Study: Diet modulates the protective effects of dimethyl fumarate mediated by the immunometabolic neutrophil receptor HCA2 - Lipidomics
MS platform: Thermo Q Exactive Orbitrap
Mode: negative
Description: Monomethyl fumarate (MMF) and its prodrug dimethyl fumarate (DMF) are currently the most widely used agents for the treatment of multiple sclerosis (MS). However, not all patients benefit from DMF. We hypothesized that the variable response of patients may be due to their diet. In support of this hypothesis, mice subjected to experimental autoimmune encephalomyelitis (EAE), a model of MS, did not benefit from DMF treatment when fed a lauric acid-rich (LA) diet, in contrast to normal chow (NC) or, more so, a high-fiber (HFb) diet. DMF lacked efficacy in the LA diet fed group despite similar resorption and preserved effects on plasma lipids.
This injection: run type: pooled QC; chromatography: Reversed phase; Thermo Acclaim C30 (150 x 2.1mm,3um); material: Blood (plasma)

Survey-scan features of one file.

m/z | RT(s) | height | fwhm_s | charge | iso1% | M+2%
938.6121 | 829 | 3.5e4 | 11 | - | - | -
780.6389 | 831 | 8.5e5 | 13 | 1 | 52 | 14
979.6389 | 831 | 5.9e5 | 18 | 1 | 50 | 17
1047.6269 | 831 | 3.7e5 | 21 | 1 | 54 | 23
754.5786 | 831 | 3.7e5 | 13 | 1 | 49 | 12
1115.6139 | 831 | 2.5e5 | 21 | 1 | 58 | 22
816.6164 | 831 | 2.1e5 | 15 | 1 | 47 | -
904.5723 | 831 | 2.1e5 | 15 | 1 | 48 | -
870.6685 | 831 | 2.1e5 | 13 | - | - | -
636.5961 | 831 | 1.7e5 | 13 | 1 | 49 | -
1646.9784 | 831 | 1.6e5 | 13 | 1 | 92 | 44
894.6281 | 831 | 1.4e5 | 13 | 1 | 57 | -
682.6019 | 831 | 1.2e5 | 13 | 1 | 40 | -
1074.8220 | 831 | 1.1e5 | 8 | - | - | -
972.5597 | 831 | 9.5e4 | 15 | 1 | 54 | -
1251.5888 | 831 | 9.1e4 | 21 | 1 | 74 | -
1510.9017 | 831 | 8.2e4 | 15 | 1 | 80 | 46
2282.5112 | 831 | 8.0e4 | 10 | 1 | 101 | 64
1040.5483 | 831 | 7.5e4 | 14 | - | - | -
1125.5702 | 831 | 5.5e4 | 21 | - | - | -
887.6901 | 831 | 5.3e4 | 11 | - | - | -
783.6412 | 834 | 8.0e5 | 18 | 1 | 46 | 17
1604.8678 | 834 | 7.4e5 | 16 | 1 | 89 | 42
1469.3948 | 834 | 2.9e5 | 7 | - | - | -
1672.8567 | 834 | 2.8e5 | 16 | 1 | 91 | 46
1503.3889 | 834 | 2.1e5 | 10 | 1 | 56 | -
1537.3818 | 834 | 1.8e5 | 13 | 1 | 46 | -
1183.6017 | 834 | 1.6e5 | 21 | 1 | 57 | -
925.6668 | 834 | 1.2e5 | 31 | 1 | 54 | -
1571.3755 | 834 | 1.1e5 | 10 | 2 | 119 | -
1550.8965 | 834 | 1.0e5 | 13 | 1 | 89 | -
1740.8458 | 834 | 9.4e4 | 16 | 1 | 101 | 47
1387.8712 | 834 | 9.3e4 | 13 | 1 | 82 | -
1522.8090 | 834 | 8.9e4 | 10 | 1 | 73 | -
1605.3668 | 834 | 8.3e4 | 10 | - | - | -
989.5949 | 834 | 8.2e4 | 15 | - | - | -
1470.0907 | 834 | 8.1e4 | 10 | - | - | -
1639.3638 | 834 | 8.1e4 | 10 | - | - | -
926.9179 | 834 | 8.1e4 | 16 | 2 | 77 | -
1469.7033 | 834 | 7.5e4 | 13 | - | - | -
762.5681 | 834 | 6.9e4 | 15 | - | - | -
1057.5812 | 834 | 6.9e4 | 21 | - | - | -
1319.5779 | 834 | 6.8e4 | 21 | 1 | 81 | -
2268.5446 | 834 | 6.5e4 | 10 | - | - | -
822.5670 | 834 | 6.4e4 | 10 | - | - | -
1061.6405 | 834 | 6.3e4 | 18 | 1 | 51 | -
960.9127 | 834 | 5.8e4 | 16 | 2 | 104 | -
1618.8881 | 834 | 5.7e4 | 13 | - | - | -
367.2252 | 834 | 4.7e4 | 10 | - | - | -
1621.8577 | 834 | 4.5e4 | 10 | - | - | -
367.4758 | 834 | 4.4e4 | 10 | - | - | -
976.6469 | 834 | 3.7e4 | 16 | - | - | -
1470.0517 | 834 | 3.7e4 | 10 | - | - | -
1590.7924 | 834 | 3.6e4 | 10 | - | - | -
1594.8354 | 834 | 3.5e4 | 10 | - | - | -
610.5806 | 837 | 6.3e5 | 10 | 1 | 36 | 9
857.6790 | 837 | 4.8e5 | 29 | - | - | -
956.6697 | 837 | 4.7e5 | 13 | 1 | 50 | -
656.5865 | 837 | 4.4e5 | 13 | 1 | 37 | -
878.6525 | 837 | 4.3e5 | 10 | 1 | 52 | 40
1008.7232 | 837 | 3.4e5 | 16 | 1 | 59 | 27
905.6724 | 837 | 3.4e5 | 10 | 1 | 51 | -
932.7088 | 837 | 2.4e5 | 10 | 1 | 57 | -
667.5154 | 837 | 2.3e5 | 176 | - | - | -
962.7188 | 837 | 1.6e5 | 10 | 1 | 64 | -
1136.8599 | 837 | 1.4e5 | 10 | 1 | 71 | -
673.5762 | 837 | 1.2e5 | 10 | - | - | -
1024.6582 | 837 | 1.2e5 | 13 | 1 | 49 | -
646.5574 | 837 | 8.8e4 | 13 | - | - | -
1076.7113 | 837 | 8.4e4 | 13 | 1 | 58 | -
993.6539 | 837 | 7.4e4 | 21 | 1 | 58 | -
892.9232 | 837 | 7.3e4 | 16 | 2 | 89 | -
1809.8363 | 837 | 6.2e4 | 10 | - | - | -
902.6953 | 837 | 5.4e4 | 10 | - | - | -
994.9082 | 837 | 4.6e4 | 10 | 2 | 95 | -
1686.8736 | 837 | 3.9e4 | 10 | - | - | -
1197.6186 | 837 | 3.7e4 | 18 | - | - | -
808.5923 | 837 | 3.4e4 | 15 | - | - | -
1452.8996 | 839 | 1.7e5 | 13 | 1 | 83 | 41
1219.8097 | 839 | 9.3e4 | 10 | 1 | 67 | -
1173.8055 | 839 | 5.4e4 | 10 | - | - | -
698.5159 | 839 | 5.1e4 | 10 | - | - | -
578.5546 | 839 | 4.3e4 | 10 | - | - | -
820.6119 | 842 | 2.4e5 | 21 | 1 | 48 | 18
734.5003 | 842 | 1.1e5 | 91 | - | - | -
624.5600 | 842 | 8.0e4 | 10 | - | - | -
790.5440 | 842 | 7.8e4 | 11 | - | - | -
917.6602 | 842 | 6.7e4 | 14 | - | - | -
856.5723 | 842 | 6.3e4 | 14 | - | - | -
789.6499 | 842 | 4.7e4 | 11 | - | - | -
828.5969 | 844 | 5.4e5 | 14 | 1 | 54 | -
788.5848 | 844 | 3.8e5 | 16 | 1 | 50 | -
1500.9205 | 844 | 3.4e5 | 14 | 1 | 86 | 40
846.5678 | 844 | 3.3e5 | 16 | 1 | 53 | -
849.6744 | 844 | 3.1e5 | 16 | 1 | 53 | 17
873.6770 | 844 | 2.0e5 | 16 | 1 | 50 | -
918.6637 | 844 | 1.8e5 | 20 | 1 | 50 | -
914.5555 | 844 | 1.6e5 | 16 | 1 | 59 | -
982.5432 | 844 | 1.4e5 | 11 | 1 | 54 | -
896.5856 | 844 | 1.1e5 | 16 | 1 | 60 | -
1050.5308 | 844 | 9.1e4 | 16 | 1 | 61 | -
706.5303 | 844 | 7.4e4 | 11 | 1 | 42 | -
740.5639 | 844 | 6.9e4 | 14 | - | - | -
964.5731 | 844 | 5.6e4 | 14 | - | - | -
1118.5161 | 844 | 5.3e4 | 14 | - | - | -
1569.9155 | 844 | 4.5e4 | 11 | - | - | -
937.6367 | 844 | 4.1e4 | 11 | - | - | -
868.6480 | 847 | 5.3e5 | 21 | - | - | -
766.5792 | 847 | 2.7e5 | 13 | 1 | 50 | -
864.6158 | 847 | 1.5e5 | 20 | 1 | 49 | -
1265.8157 | 847 | 1.4e5 | 16 | 1 | 77 | 29
834.5681 | 847 | 4.7e4 | 10 | - | - | -
808.6266 | 847 | 4.4e4 | 22 | - | - | -
986.6525 | 847 | 4.1e4 | 16 | 1 | 48 | -
932.6053 | 847 | 3.4e4 | 20 | - | - | -
862.6678 | 850 | 6.8e5 | 16 | 1 | 54 | 17
752.5638 | 850 | 4.3e5 | 16 | 1 | 47 | -
757.6256 | 850 | 2.3e5 | 24 | 1 | 51 | 16
930.6554 | 850 | 2.0e5 | 13 | 1 | 59 | 16
852.6357 | 850 | 1.3e5 | 13 | 1 | 47 | 48
820.5531 | 850 | 7.4e4 | 13 | 1 | 49 | -
998.6440 | 850 | 6.4e4 | 13 | - | - | -
802.6428 | 850 | 4.6e4 | 10 | - | - | -
686.4281 | 850 | 3.9e4 | 24 | - | - | -
953.6273 | 852 | 2.0e5 | 22 | 1 | 47 | 15
1021.6142 | 852 | 1.5e5 | 22 | 1 | 42 | 15
662.6126 | 852 | 1.1e5 | 12 | 1 | 46 | -
1089.6024 | 852 | 1.0e5 | 22 | 1 | 51 | -
708.6185 | 852 | 7.5e4 | 12 | - | - | -
1178.7832 | 852 | 7.4e4 | 12 | 1 | 64 | -
1157.5896 | 852 | 7.1e4 | 24 | 1 | 56 | -
503.4128 | 852 | 3.4e4 | 10 | - | - | -
870.5672 | 855 | 6.9e5 | 13 | 1 | 53 | -
914.6153 | 855 | 4.1e5 | 18 | 1 | 53 | 15
938.5556 | 855 | 3.7e5 | 13 | 1 | 53 | -
812.5851 | 855 | 3.4e5 | 14 | 1 | 48 | -
1006.5418 | 855 | 2.7e5 | 13 | 1 | 67 | -
982.6027 | 855 | 2.5e5 | 18 | 1 | 48 | 14
786.6053 | 855 | 2.0e5 | 18 | 1 | 56 | -
1050.5906 | 855 | 1.9e5 | 18 | 1 | 57 | 15
1118.5777 | 855 | 1.3e5 | 18 | 1 | 54 | 17
1020.6193 | 855 | 1.0e5 | 18 | - | - | -
654.6074 | 855 | 1.0e5 | 11 | - | - | -
1322.3333 | 855 | 1.0e5 | 9 | 1 | 116 | 80
1186.5657 | 855 | 1.0e5 | 18 | 1 | 52 | -
1210.5027 | 855 | 9.1e4 | 13 | 1 | 61 | -
700.6139 | 855 | 8.2e4 | 20 | 1 | 44 | -
1088.6063 | 855 | 8.0e4 | 13 | - | - | -
1254.5526 | 855 | 7.6e4 | 18 | 1 | 54 | -
948.5103 | 855 | 7.4e4 | 11 | - | - | -
880.5730 | 855 | 6.8e4 | 11 | 1 | 49 | -
1225.5775 | 855 | 5.5e4 | 21 | 1 | 54 | -
1156.5932 | 855 | 5.1e4 | 18 | - | - | -
1084.4850 | 855 | 5.0e4 | 13 | - | - | -
1128.5301 | 855 | 4.1e4 | 19 | 1 | 51 | -
992.5542 | 855 | 3.9e4 | 24 | 1 | 62 | -
1390.5279 | 855 | 3.9e4 | 15 | 1 | 53 | -
1293.5674 | 855 | 3.7e4 | 24 | 1 | 61 | -
1196.5221 | 855 | 3.6e4 | 24 | 1 | 58 | -
887.5588 | 855 | 3.5e4 | 9 | - | - | -
1074.5291 | 857 | 1.8e5 | 13 | 1 | 60 | 23
869.6812 | 857 | 1.7e5 | 21 | 1 | 56 | 18
952.6310 | 857 | 1.7e5 | 21 | - | - | -
1142.5163 | 857 | 1.2e5 | 13 | 1 | 50 | 27
1193.7939 | 857 | 1.2e5 | 13 | 1 | 77 | 31
1321.3324 | 857 | 7.5e4 | 11 | - | - | -
1147.7873 | 857 | 7.3e4 | 11 | 1 | 66 | -
1278.4895 | 857 | 6.1e4 | 13 | 1 | 65 | -
1096.6125 | 857 | 5.3e4 | 16 | - | - | -
1016.4989 | 857 | 5.3e4 | 13 | - | - | -
937.6742 | 857 | 4.7e4 | 15 | 1 | 72 | -
1346.4787 | 857 | 4.6e4 | 15 | 1 | 78 | -
1322.5403 | 857 | 4.3e4 | 15 | 1 | 69 | -
1164.6015 | 857 | 4.2e4 | 13 | 1 | 60 | -
658.3964 | 857 | 3.9e4 | 19 | - | - | -
873.5762 | 857 | 3.7e4 | 9 | - | - | -
1060.5413 | 857 | 3.6e4 | 19 | 1 | 67 | -
996.5136 | 857 | 3.6e4 | 11 | - | - | -
1224.5813 | 857 | 3.4e4 | 15 | - | - | -
860.5390 | 857 | 3.3e4 | 9 | - | - | -
892.6477 | 859 | 8.1e5 | 21 | 1 | 57 | -
910.6583 | 859 | 5.7e5 | 21 | - | - | -
794.6553 | 859 | 4.2e5 | 14 | 1 | 59 | 14
906.5882 | 859 | 2.5e5 | 16 | 1 | 56 | 16
908.6447 | 859 | 2.4e5 | 24 | 1 | 61 | -
974.5757 | 859 | 1.3e5 | 13 | 1 | 55 | 22
1042.5641 | 859 | 1.1e5 | 13 | 1 | 62 | 31
978.6466 | 859 | 1.0e5 | 19 | - | - | -
1028.6242 | 859 | 8.8e4 | 18 | 1 | 52 | -
1110.5510 | 859 | 7.1e4 | 13 | 1 | 57 | -
1046.6365 | 859 | 6.8e4 | 13 | - | - | -
976.6344 | 859 | 4.9e4 | 18 | 1 | 66 | -
1178.5383 | 859 | 4.7e4 | 13 | 1 | 71 | -
1114.6232 | 859 | 4.3e4 | 14 | - | - | -
840.6609 | 861 | 9.1e5 | 14 | 1 | 55 | 16
960.6356 | 861 | 1.4e5 | 21 | 1 | 53 | -
854.6752 | 861 | 6.6e4 | 16 | - | - | -
884.6853 | 861 | 4.9e4 | 8 | - | - | -
748.5328 | 861 | 4.7e4 | 8 | - | - | -
966.7007 | 861 | 4.1e4 | 8 | - | - | -
1495.9116 | 861 | 4.0e4 | 11 | 1 | 56 | -
922.6575 | 861 | 3.8e4 | 13 | - | - | -
1458.5185 | 861 | 3.4e4 | 13 | - | - | -
940.6750 | 863 | 3.1e5 | 14 | 1 | 58 | 20
1225.8190 | 863 | 2.4e5 | 12 | 1 | 60 | 25
889.6779 | 863 | 1.7e5 | 14 | 1 | 47 | -
1008.6631 | 863 | 9.7e4 | 11 | 1 | 52 | -
1293.8077 | 863 | 6.8e4 | 9 | 1 | 57 | -
916.7139 | 863 | 6.4e4 | 9 | - | - | -
735.5040 | 863 | 4.7e4 | 81 | - | - | -
934.6941 | 863 | 4.6e4 | 12 | - | - | -
864.6599 | 865 | 1.4e5 | 16 | 1 | 50 | -
1179.8152 | 865 | 1.3e5 | 12 | 1 | 78 | 27
716.5270 | 865 | 9.4e4 | 14 | - | - | -
807.6151 | 865 | 6.6e4 | 14 | - | - | -
944.6785 | 865 | 6.0e4 | 20 | 1 | 62 | -
1138.5830 | 865 | 3.6e4 | 10 | - | - | -
655.3378 | 868 | 7.2e5 | 12 | 1 | 43 | 70
866.6314 | 868 | 6.7e5 | 19 | 1 | 57 | -
848.5820 | 868 | 5.2e5 | 12 | 1 | 47 | -
689.4109 | 868 | 5.2e5 | 12 | 1 | 41 | -
679.3817 | 868 | 3.1e5 | 12 | - | - | -
916.5707 | 868 | 2.7e5 | 15 | 1 | 47 | -
588.8996 | 868 | 2.5e5 | 25 | - | - | -
984.5586 | 868 | 2.3e5 | 12 | 1 | 54 | -
520.9118 | 868 | 2.3e5 | 25 | - | - | -
692.3849 | 868 | 2.1e5 | 12 | - | - | -
734.4459 | 868 | 1.8e5 | 12 | - | - | -
702.5468 | 868 | 1.8e5 | 15 | 1 | 43 | -
663.3715 | 868 | 1.7e5 | 12 | - | - | -
656.8877 | 868 | 1.5e5 | 25 | - | - | -
1052.5448 | 868 | 1.5e5 | 12 | 1 | 55 | -
742.5785 | 868 | 1.5e5 | 15 | - | - | -
394.8913 | 868 | 1.3e5 | 26 | - | - | -
724.8753 | 868 | 1.2e5 | 23 | - | - | -
602.9152 | 868 | 1.1e5 | 25 | - | - | -
1188.5194 | 868 | 1.0e5 | 12 | - | - | -
1120.5322 | 868 | 1.0e5 | 21 | - | - | -
934.6198 | 868 | 1.0e5 | 19 | 1 | 51 | -
534.9272 | 868 | 9.6e4 | 25 | - | - | -
311.2025 | 868 | 9.5e4 | 20 | - | - | -
452.9239 | 868 | 8.3e4 | 25 | - | - | -
732.5936 | 868 | 8.1e4 | 21 | 1 | 54 | -
598.8555 | 868 | 7.1e4 | 40 | - | - | -
666.8430 | 868 | 7.1e4 | 20 | - | - | -
316.9483 | 868 | 6.8e4 | 27 | - | - | -
670.9036 | 868 | 6.7e4 | 29 | - | - | -
792.8633 | 868 | 6.6e4 | 22 | - | - | -
926.5256 | 868 | 6.6e4 | 12 | - | - | -
738.8912 | 868 | 6.2e4 | 22 | - | - | -
384.9361 | 868 | 5.5e4 | 21 | - | - | -
1062.4996 | 868 | 5.4e4 | 12 | - | - | -
802.4894 | 868 | 5.2e4 | 78 | 3 | 77 | -
734.8303 | 868 | 4.8e4 | 22 | - | - | -
680.8582 | 868 | 4.5e4 | 27 | - | - | -
472.8349 | 868 | 4.3e4 | 29 | - | - | -
806.8790 | 868 | 4.3e4 | 20 | - | - | -
326.9039 | 868 | 4.2e4 | 25 | - | - | -
540.8223 | 868 | 4.2e4 | 27 | - | - | -
578.8709 | 868 | 4.1e4 | 24 | - | - | -
860.8504 | 868 | 4.0e4 | 27 | - | - | -
344.9989 | 868 | 4.0e4 | 83 | - | - | -
409.3124 | 868 | 3.5e4 | 43 | - | - | -
646.8588 | 868 | 3.4e4 | 31 | - | - | -
510.8829 | 868 | 3.4e4 | 37 | - | - | -
814.6440 | 871 | 6.9e5 | 19 | 1 | 54 | -
792.6158 | 871 | 5.9e5 | 21 | 1 | 45 | 13
754.5779 | 871 | 5.9e5 | 16 | - | - | -
680.6220 | 871 | 1.5e5 | 13 | 1 | 62 | -
822.5661 | 871 | 1.4e5 | 13 | - | - | -
1319.5721 | 871 | 1.0e5 | 19 | 1 | 54 | -
726.6289 | 871 | 9.9e4 | 13 | - | - | -
378.1542 | 871 | 9.2e4 | 23 | - | - | -
339.2006 | 871 | 8.6e4 | 27 | - | - | -
311.1694 | 871 | 8.1e4 | 63 | - | - | -
896.6380 | 871 | 8.0e4 | 15 | - | - | -
408.9074 | 871 | 6.6e4 | 20 | - | - | -
1387.5630 | 871 | 6.4e4 | 20 | 1 | 56 | -
828.5776 | 871 | 5.7e4 | 25 | - | - | -
612.8712 | 871 | 5.5e4 | 22 | - | - | -
530.8671 | 871 | 5.0e4 | 31 | - | - | -
860.6000 | 871 | 4.6e4 | 16 | - | - | -
466.9393 | 871 | 4.0e4 | 27 | - | - | -
1130.4855 | 871 | 3.9e4 | 12 | - | - | -
1026.5327 | 871 | 3.9e4 | 13 | - | - | -
608.8111 | 871 | 3.5e4 | 37 | - | - | -
486.8508 | 871 | 3.4e4 | 37 | - | - | -
582.8824 | 871 | 3.3e4 | 20 | - | - | -
911.6521 | 875 | 8.2e5 | 19 | 1 | 56 | 18
984.7100 | 875 | 8.2e5 | 13 | 1 | 60 | 20
766.5421 | 875 | 8.1e5 | 13 | 1 | 50 | -
783.6402 | 875 | 5.4e5 | 19 | 1 | 55 | 15
979.6387 | 875 | 4.6e5 | 19 | 1 | 47 | 18
768.6384 | 875 | 3.7e5 | 19 | 1 | 64 | 15
914.6585 | 875 | 3.4e5 | 13 | - | - | -
1047.6259 | 875 | 3.1e5 | 16 | 1 | 62 | -
885.3792 | 875 | 2.8e5 | 13 | - | - | -
836.6419 | 875 | 2.5e5 | 13 | 1 | 43 | 51
1052.6980 | 875 | 2.2e5 | 13 | 1 | 60 | -
1115.6135 | 875 | 2.2e5 | 19 | 1 | 61 | -
784.4458 | 875 | 2.2e5 | 13 | - | - | -
1470.9064 | 875 | 1.8e5 | 16 | 1 | 72 | -
862.5997 | 875 | 1.8e5 | 13 | 1 | 55 | -
1183.6014 | 875 | 1.5e5 | 19 | 1 | 61 | -
1508.9223 | 875 | 1.4e5 | 13 | 1 | 66 | -
1251.5875 | 875 | 1.2e5 | 19 | 1 | 56 | -
882.6292 | 875 | 1.2e5 | 19 | 1 | 71 | -
775.4197 | 875 | 7.5e4 | 13 | - | - | -
889.7176 | 875 | 6.4e4 | 13 | - | - | -
989.5940 | 875 | 5.9e4 | 13 | - | - | -
1125.5689 | 875 | 4.8e4 | 13 | - | - | -
1057.5835 | 875 | 4.4e4 | 18 | - | - | -
814.5995 | 878 | 6.6e5 | 19 | 1 | 53 | -
1008.5577 | 878 | 4.1e5 | 13 | - | - | -
796.5506 | 878 | 3.8e5 | 16 | 1 | 45 | -
1016.7288 | 878 | 3.0e5 | 11 | 1 | 56 | -
864.5367 | 878 | 1.6e5 | 16 | 1 | 49 | -
932.5252 | 878 | 1.4e5 | 13 | - | - | -
656.5131 | 878 | 1.2e5 | 16 | 1 | 44 | -
1000.5141 | 878 | 1.0e5 | 16 | - | - | -
1030.6375 | 878 | 8.6e4 | 13 | - | - | -
954.6066 | 878 | 7.3e4 | 13 | - | - | -
898.6557 | 878 | 6.0e4 | 16 | - | - | -
1011.5728 | 878 | 3.8e4 | 13 | - | - | -
818.6298 | 881 | 8.9e5 | 25 | 1 | 52 | 14
894.6617 | 881 | 8.0e5 | 22 | 1 | 51 | -
940.5695 | 881 | 5.1e5 | 15 | - | - | -
810.4604 | 881 | 2.2e5 | 11 | - | - | -
911.3943 | 881 | 1.9e5 | 11 | - | - | -
665.5379 | 881 | 1.5e5 | 11 | - | - | -
962.6491 | 881 | 1.2e5 | 15 | 1 | 55 | -
886.6165 | 881 | 1.1e5 | 13 | 1 | 71 | -
758.6077 | 881 | 9.9e4 | 19 | - | - | -
824.4727 | 881 | 8.4e4 | 16 | - | - | -
1022.5922 | 881 | 6.4e4 | 16 | - | - | -
1158.5605 | 881 | 4.4e4 | 13 | - | - | -
1265.5989 | 884 | 4.8e5 | 12 | 1 | 56 | -
914.5533 | 884 | 4.4e5 | 12 | - | - | -
1333.5864 | 884 | 2.9e5 | 23 | 1 | 65 | -
1401.5765 | 884 | 1.9e5 | 9 | - | - | -
1197.6121 | 887 | 6.4e5 | 25 | 1 | 59 | 20
2010.2856 | 887 | 3.8e5 | 20 | 1 | 70 | 44
1075.6550 | 887 | 2.9e5 | 20 | 1 | 49 | -
936.6303 | 887 | 2.7e5 | 16 | 1 | 55 | -
872.6391 | 887 | 2.4e5 | 23 | 1 | 74 | -
842.6302 | 887 | 2.3e5 | 12 | - | - | -
1207.5694 | 887 | 2.3e5 | 28 | - | - | -
2079.2749 | 887 | 2.2e5 | 16 | - | - | -
1275.5544 | 887 | 1.7e5 | 22 | - | - | -
1161.5654 | 887 | 1.7e5 | 25 | - | - | -
1010.6377 | 887 | 1.7e5 | 29 | - | - | -
1143.6397 | 887 | 1.5e5 | 23 | - | - | -
1070.5916 | 887 | 1.1e5 | 25 | - | - | -
2486.0282 | 890 | 7.3e5 | 10 | - | - | -
874.6662 | 890 | 7.0e5 | 16 | 1 | 49 | -
1017.6211 | 890 | 6.9e5 | 16 | 1 | 51 | 24
1071.5926 | 890 | 6.8e5 | 20 | 1 | 56 | 19
824.6631 | 890 | 6.5e5 | 16 | 1 | 54 | 30
2618.9885 | 890 | 6.3e5 | 10 | 1 | 187 | -
1591.2495 | 890 | 6.2e5 | 13 | 1 | 104 | 56
2687.9750 | 890 | 6.1e5 | 14 | - | - | -
666.5122 | 890 | 5.8e5 | 169 | - | - | -
1942.2970 | 890 | 5.7e5 | 16 | 1 | 137 | 56
915.6345 | 890 | 4.7e5 | 20 | - | - | -
1681.3206 | 890 | 4.3e5 | 13 | - | - | -
2755.9602 | 890 | 4.2e5 | 14 | - | - | -
1139.5797 | 890 | 3.9e5 | 23 | 1 | 51 | 32
1025.5876 | 890 | 3.8e5 | 23 | 1 | 60 | 28
361.1636 | 890 | 3.7e5 | 53 | - | - | -
987.6336 | 890 | 3.7e5 | 16 | - | - | -
1007.6638 | 890 | 3.2e5 | 20 | 1 | 66 | -
704.5621 | 890 | 3.2e5 | 16 | - | - | -
1659.2390 | 890 | 3.1e5 | 13 | - | - | -
942.6537 | 890 | 3.1e5 | 20 | 1 | 40 | -
1886.2760 | 890 | 2.8e5 | 16 | - | - | -
1816.2805 | 890 | 2.8e5 | 16 | 1 | 175 | 101
924.5048 | 890 | 2.6e5 | 13 | - | - | -
1683.3281 | 890 | 2.5e5 | 10 | - | - | -
983.6191 | 890 | 2.5e5 | 23 | 1 | 66 | 45
1952.2494 | 890 | 2.3e5 | 14 | 1 | 124 | 67
969.6881 | 890 | 2.3e5 | 16 | - | - | -
1002.6053 | 890 | 2.0e5 | 16 | - | - | -
1728.3128 | 890 | 1.7e5 | 10 | 1 | 91 | -
1657.3342 | 890 | 1.7e5 | 13 | - | - | -
865.6427 | 890 | 1.5e5 | 13 | - | - | -
899.6853 | 890 | 1.5e5 | 14 | - | - | -
1660.3276 | 890 | 1.5e5 | 14 | - | - | -
1055.6234 | 890 | 1.4e5 | 16 | - | - | -
1105.8539 | 890 | 1.4e5 | 13 | - | - | -
1156.6691 | 890 | 1.4e5 | 14 | - | - | -
941.6384 | 890 | 1.2e5 | 14 | - | - | -
788.6196 | 890 | 1.0e5 | 26 | - | - | -
742.5396 | 893 | 8.7e5 | 14 | - | - | -
901.7027 | 893 | 8.6e5 | 16 | 1 | 55 | -
857.7453 | 893 | 7.9e5 | 16 | - | - | -
1645.1183 | 893 | 7.5e5 | 14 | - | - | -
957.6004 | 893 | 5.4e5 | 16 | 1 | 32 | -
920.6761 | 893 | 4.6e5 | 20 | 1 | 55 | -
1238.7768 | 893 | 4.2e5 | 10 | - | - | -
293.1757 | 893 | 4.0e5 | 35 | - | - | -
